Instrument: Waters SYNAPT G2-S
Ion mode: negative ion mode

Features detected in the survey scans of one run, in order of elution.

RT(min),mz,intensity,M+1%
11.79,788.514,1.7e3,-
11.79,494.325,1.7e3,41
11.79,805.578,7.7e2,-
11.83,492.346,6.8e2,-
11.85,780.566,5.0e2,-
11.85,718.547,4.1e2,-
11.90,313.239,2.3e3,-
11.93,789.539,2.6e3,-
11.93,804.550,5.6e2,-
11.93,845.502,4.3e2,-
11.94,739.510,2.9e3,-
11.94,788.625,2.7e3,44
11.94,745.501,2.7e3,-
11.94,804.577,2.3e3,-
11.94,796.515,1.4e3,-
11.94,834.627,1.3e3,-
11.94,693.470,1.2e3,-
11.94,817.556,1.1e3,64
11.94,728.565,1.0e3,-
11.94,732.526,9.6e2,-
11.94,777.524,9.6e2,-
11.94,728.639,8.3e2,-
11.94,466.328,8.2e2,-
11.94,841.501,7.6e2,47
11.94,796.578,7.4e2,-
11.94,358.242,7.2e2,-
11.94,815.486,7.2e2,-
11.94,801.556,6.8e2,-
11.94,831.592,5.6e2,-
11.94,845.591,5.5e2,-
11.94,582.512,4.9e2,-
11.94,702.508,4.4e2,-
11.94,800.662,4.4e2,-
11.94,811.531,4.2e2,-
11.96,765.523,3.7e3,-
11.96,682.634,2.8e3,40
11.96,793.501,2.6e3,64
11.96,770.504,2.1e3,-
11.96,715.508,1.6e3,-
11.96,370.278,1.6e3,-
11.96,857.520,1.5e3,-
11.96,353.342,1.3e3,-
11.96,398.309,1.2e3,-
11.96,844.516,1.2e3,50
11.96,789.504,1.2e3,-
11.96,786.524,1.1e3,-
11.96,705.506,1.0e3,-
11.96,699.502,1.0e3,-
11.96,99.926,9.8e2,-
11.96,700.528,9.0e2,-
11.96,733.537,8.7e2,-
11.96,702.542,8.4e2,-
11.96,807.514,8.3e2,-
11.96,666.605,7.3e2,-
11.96,819.577,6.8e2,-
11.96,366.247,6.7e2,-
11.96,718.611,6.6e2,-
11.96,846.563,5.9e2,-
11.96,832.597,5.9e2,-
11.96,297.243,5.5e2,-
11.96,737.528,5.5e2,-
11.96,695.466,5.3e2,-
11.96,831.522,5.2e2,-
11.96,701.506,5.1e2,-
11.96,439.284,5.0e2,-
11.96,862.578,4.5e2,-
11.96,397.367,4.4e2,-
11.98,718.537,9.9e2,49
11.98,700.418,7.5e2,-
11.98,783.519,6.4e2,-
11.98,467.315,4.3e2,-
11.99,502.292,7.8e2,-
11.99,779.563,7.7e2,-
11.99,478.305,7.5e2,-
11.99,860.560,7.3e2,-
11.99,694.635,7.2e2,43
11.99,822.546,7.0e2,-
11.99,855.500,5.6e2,-
11.99,815.580,5.5e2,-
11.99,727.541,5.5e2,-
11.99,840.459,5.3e2,68
11.99,168.989,5.0e2,-
11.99,691.490,4.5e2,-
11.99,899.570,4.5e2,-
12.01,816.541,1.1e3,-
12.01,717.520,1.0e3,-
12.01,604.362,1.0e3,40
12.01,805.590,9.3e2,-
12.01,328.233,8.5e2,-
12.01,754.568,7.8e2,-
12.01,823.543,7.6e2,-
12.01,708.490,6.5e2,-
12.01,772.477,6.2e2,66
12.01,849.454,5.8e2,-
12.01,701.515,5.6e2,-
12.01,646.411,5.6e2,-
12.01,848.522,5.3e2,-
12.01,853.497,5.1e2,-
12.01,761.492,4.3e2,-
12.01,784.547,4.2e2,-
12.03,765.509,1.3e3,-
12.03,730.539,8.9e2,-
12.03,700.495,6.2e2,-
12.03,719.522,5.7e2,-
12.03,911.564,4.6e2,-
12.03,550.351,4.5e2,-
12.03,843.562,4.4e2,-
12.05,400.252,3.1e3,29
12.06,845.531,8.3e2,-
12.06,136.892,6.0e2,-
12.08,308.296,3.0e3,-
12.08,848.462,6.5e2,-
12.08,870.510,6.4e2,-
12.08,814.527,6.1e2,-
12.11,746.508,3.8e3,-
12.11,639.495,2.0e3,52
12.11,850.466,1.6e3,-
12.11,858.523,1.4e3,34
12.11,882.585,1.4e3,55
12.11,728.557,1.3e3,51
12.11,760.490,1.2e3,-
12.11,860.541,1.2e3,-
12.11,480.309,1.1e3,-
12.11,734.511,1.1e3,73
12.11,730.532,1.1e3,-
12.11,928.593,9.8e2,60
12.11,869.529,9.6e2,-
12.11,906.583,9.2e2,-
12.11,784.515,8.1e2,-
12.11,872.532,8.0e2,-
12.11,878.494,7.8e2,-
12.11,600.202,7.6e2,-
12.11,894.548,7.2e2,-
12.11,808.549,7.1e2,69
12.11,856.528,6.9e2,-
12.11,864.450,6.9e2,-
12.11,678.435,6.8e2,-
12.11,854.515,6.8e2,-
12.11,733.499,6.6e2,-
12.11,826.483,5.8e2,-
12.11,804.516,5.7e2,-
12.11,803.522,5.6e2,-
12.11,891.468,5.5e2,-
12.11,798.595,5.2e2,-
12.11,849.540,5.1e2,-
12.11,744.490,4.6e2,-
12.11,706.511,4.2e2,-
12.11,814.432,4.2e2,-
12.11,656.319,4.0e2,-
12.11,757.509,4.0e2,-
12.11,863.510,4.0e2,-
12.13,773.531,3.9e3,-
12.13,794.567,3.8e3,49
12.13,526.292,3.7e3,31
12.13,714.506,3.6e3,-
12.13,772.521,3.1e3,-
12.13,478.294,3.1e3,29
12.13,528.309,2.9e3,31
12.13,898.579,2.8e3,53
12.13,761.530,2.7e3,78
12.13,795.516,2.4e3,73
12.13,838.555,2.3e3,56
12.13,369.337,2.2e3,24
12.13,283.264,2.2e3,-
12.13,721.500,2.1e3,-
12.13,716.521,2.1e3,42
12.13,731.524,2.0e3,-
12.13,303.233,1.9e3,24
12.13,908.598,1.7e3,48
12.13,812.543,1.7e3,44
12.13,736.526,1.4e3,-
12.13,786.528,1.4e3,-
12.13,876.483,1.4e3,-
12.13,754.537,1.3e3,-
12.13,787.541,1.2e3,-
12.13,371.281,1.1e3,-
12.13,830.515,1.1e3,-
12.13,849.567,1.0e3,-
12.13,848.561,1.0e3,-
12.13,782.499,9.9e2,-
12.13,909.549,9.9e2,-
12.13,759.514,9.5e2,-
12.13,498.261,9.0e2,29
12.13,452.277,9.0e2,-
12.13,870.543,8.1e2,-
12.13,832.525,8.1e2,-
12.13,814.557,7.5e2,-
12.13,863.556,7.4e2,-
12.13,117.929,7.4e2,-
12.13,818.554,7.0e2,-
12.13,786.637,6.9e2,64
12.13,799.584,6.2e2,53
12.13,856.569,6.0e2,-
12.13,894.492,6.0e2,42
12.13,824.448,5.8e2,-
12.13,699.492,5.8e2,-
12.13,716.566,5.7e2,-
12.13,812.651,5.7e2,-
12.13,632.322,5.5e2,-
12.13,759.550,5.4e2,-
12.13,564.403,5.4e2,-
12.13,700.599,5.1e2,-
12.13,733.519,5.0e2,-
12.13,719.543,4.7e2,-
12.13,892.567,4.5e2,71
12.13,648.425,4.4e2,-
12.13,824.598,4.3e2,-
12.13,838.523,4.3e2,-
12.13,920.565,4.2e2,-
12.13,871.525,4.2e2,-
12.13,864.466,4.1e2,-
12.14,728.523,2.8e3,49
12.14,804.587,2.3e3,-
12.14,760.523,2.1e3,-
12.14,789.523,2.0e3,-
12.14,476.278,1.6e3,33
12.14,698.512,1.6e3,54
12.14,726.540,1.4e3,30
12.14,896.564,1.4e3,50
12.14,880.567,1.3e3,42
12.14,844.571,1.3e3,73
12.14,778.533,1.3e3,55
12.14,872.561,1.2e3,61
12.14,833.515,1.2e3,-
12.14,852.485,1.1e3,-
12.14,846.547,1.1e3,72
12.14,803.550,1.1e3,-
12.14,842.555,1.1e3,-
12.14,720.496,1.1e3,-
12.14,712.491,1.0e3,57
12.14,906.593,9.8e2,54
12.14,837.539,8.5e2,-
12.14,904.593,8.3e2,43
12.14,779.556,7.8e2,-
12.14,791.485,7.6e2,71
12.14,846.513,7.3e2,-
12.14,799.545,7.0e2,-
12.14,868.569,6.7e2,-
12.14,892.479,6.7e2,49
12.14,841.451,6.6e2,-
12.14,812.509,6.1e2,63
12.14,818.538,6.1e2,-
12.14,758.534,5.4e2,-
12.14,815.571,4.9e2,81
12.14,820.576,4.8e2,48
12.14,624.203,4.7e2,-
12.14,832.508,4.6e2,-
12.14,854.555,4.5e2,-
12.14,805.554,4.0e2,-
12.16,844.475,1.7e3,-
12.16,134.895,1.5e3,-
12.16,752.521,1.4e3,72
12.16,862.563,1.1e3,50
12.16,803.538,1.1e3,-
12.16,874.469,1.1e3,69
12.16,810.528,1.0e3,34
12.16,851.472,1.0e3,-
12.16,327.233,8.6e2,-
12.16,844.552,8.5e2,-
12.16,803.577,7.7e2,-
12.16,928.586,7.5e2,79
12.16,758.494,6.3e2,-
12.16,870.553,5.4e2,-
12.16,846.589,5.1e2,-
12.16,634.408,5.0e2,-
12.16,791.497,4.9e2,-
12.16,806.597,4.8e2,-
12.16,703.548,4.8e2,-
12.16,688.494,4.7e2,-
12.16,701.506,4.6e2,-
12.16,806.538,4.6e2,-
12.16,756.517,4.2e2,-
12.16,761.498,4.0e2,-
12.18,770.549,9.5e2,-
12.18,877.486,8.2e2,-
12.18,860.556,6.9e2,87
12.18,780.553,6.4e2,52
12.18,846.528,6.0e2,-
12.18,859.544,5.2e2,-
12.18,764.560,5.0e2,73
12.19,836.419,5.0e2,-
12.19,422.231,4.6e2,-
12.19,600.204,4.5e2,-
12.21,433.332,6.5e2,-
12.23,794.526,4.7e2,-
12.25,844.465,6.7e2,-
12.25,789.561,4.3e2,-
12.31,425.363,5.3e2,-
12.31,831.588,4.8e2,-
12.31,479.237,4.8e2,-
12.31,876.591,4.1e2,-
12.33,601.409,2.0e3,62
12.33,333.279,1.7e3,-
12.33,723.501,8.0e2,-
12.33,845.518,4.6e2,-
12.33,848.459,4.1e2,-
12.34,499.334,4.9e2,-
12.34,760.501,4.5e2,-
12.36,295.264,1.1e3,-
12.36,796.525,4.3e2,-
12.38,605.329,7.8e2,26
12.41,795.552,8.3e2,-
12.41,596.525,5.8e2,-
12.41,821.517,4.9e2,-
12.43,732.561,3.8e3,52
12.43,795.565,1.5e3,-
12.43,832.487,9.0e2,59
12.43,297.242,5.6e2,-
12.43,786.522,4.3e2,-
12.45,478.308,6.7e2,-
12.47,832.602,4.7e2,-
12.49,796.564,5.2e2,-
12.49,712.492,4.9e2,-
12.49,852.480,4.4e2,-
12.51,636.428,1.8e3,54
12.51,737.495,1.1e3,-
12.51,788.523,9.3e2,-
12.51,787.545,4.7e2,-
12.51,875.593,4.4e2,-
12.51,845.570,4.2e2,-
12.51,924.574,4.1e2,-
12.53,804.565,1.7e3,-
12.53,599.499,7.0e2,50
12.53,739.502,6.2e2,-
12.53,281.246,4.9e2,-
12.56,760.533,4.6e2,-
12.56,831.590,4.1e2,-
12.58,715.508,1.1e3,-
12.58,828.567,5.6e2,-
12.58,780.587,5.4e2,-
12.58,716.531,5.3e2,-
12.58,760.508,4.9e2,-
12.59,341.269,2.4e3,-
12.59,887.557,7.9e2,-
12.59,877.482,4.4e2,-
12.61,590.490,7.2e2,-
12.61,779.557,5.0e2,-
12.63,892.472,5.5e2,-
12.63,822.554,4.3e2,-
12.66,833.517,4.0e2,-
12.69,327.290,3.7e3,-
12.69,760.592,9.6e2,-
12.69,728.564,8.6e2,66
12.69,828.497,8.0e2,44
12.69,789.547,8.0e2,-
12.69,838.556,7.1e2,-
12.69,601.523,6.3e2,-
12.69,327.232,5.6e2,-
12.69,702.539,4.9e2,-
12.69,700.492,4.2e2,-
12.69,777.525,4.0e2,-
12.71,874.578,3.6e3,53
12.71,738.505,3.3e3,49
12.71,762.573,3.2e3,-
12.71,716.567,3.2e3,45
12.71,749.529,3.1e3,-
12.71,898.578,2.5e3,48
12.71,526.291,2.5e3,29
12.71,794.566,2.4e3,-
12.71,478.295,2.4e3,24
12.71,716.519,2.3e3,28
12.71,786.507,2.2e3,67
12.71,773.530,2.2e3,-
12.71,723.513,1.9e3,-
12.71,842.670,1.8e3,42
12.71,728.522,1.8e3,46
12.71,762.506,1.8e3,45
12.71,303.232,1.6e3,17
12.71,872.564,1.5e3,35
12.71,769.500,1.5e3,-
12.71,830.671,1.5e3,54
12.71,880.570,1.4e3,49
12.71,752.521,1.4e3,42
12.71,554.513,1.3e3,-
12.71,745.500,1.2e3,-
12.71,762.539,1.2e3,-
12.71,731.522,1.2e3,35
12.71,760.524,1.1e3,-
12.71,505.497,1.1e3,41
12.71,728.556,1.0e3,54
12.71,795.516,1.0e3,64
12.71,476.278,1.0e3,28
12.71,736.526,9.8e2,49
12.71,564.536,9.1e2,53
12.71,888.675,8.9e2,69
12.71,806.594,8.3e2,-
12.71,844.683,8.1e2,49
12.71,844.477,8.1e2,46
12.71,817.555,7.5e2,49
12.71,608.523,7.3e2,-
12.71,680.619,7.2e2,-
12.71,529.312,7.0e2,-
12.71,721.501,6.8e2,-
12.71,718.543,6.7e2,-
12.71,734.509,6.5e2,-
12.71,890.688,6.5e2,-
12.71,876.673,6.5e2,-
12.71,498.263,6.4e2,-
12.71,266.151,6.4e2,-
12.71,789.532,6.3e2,-
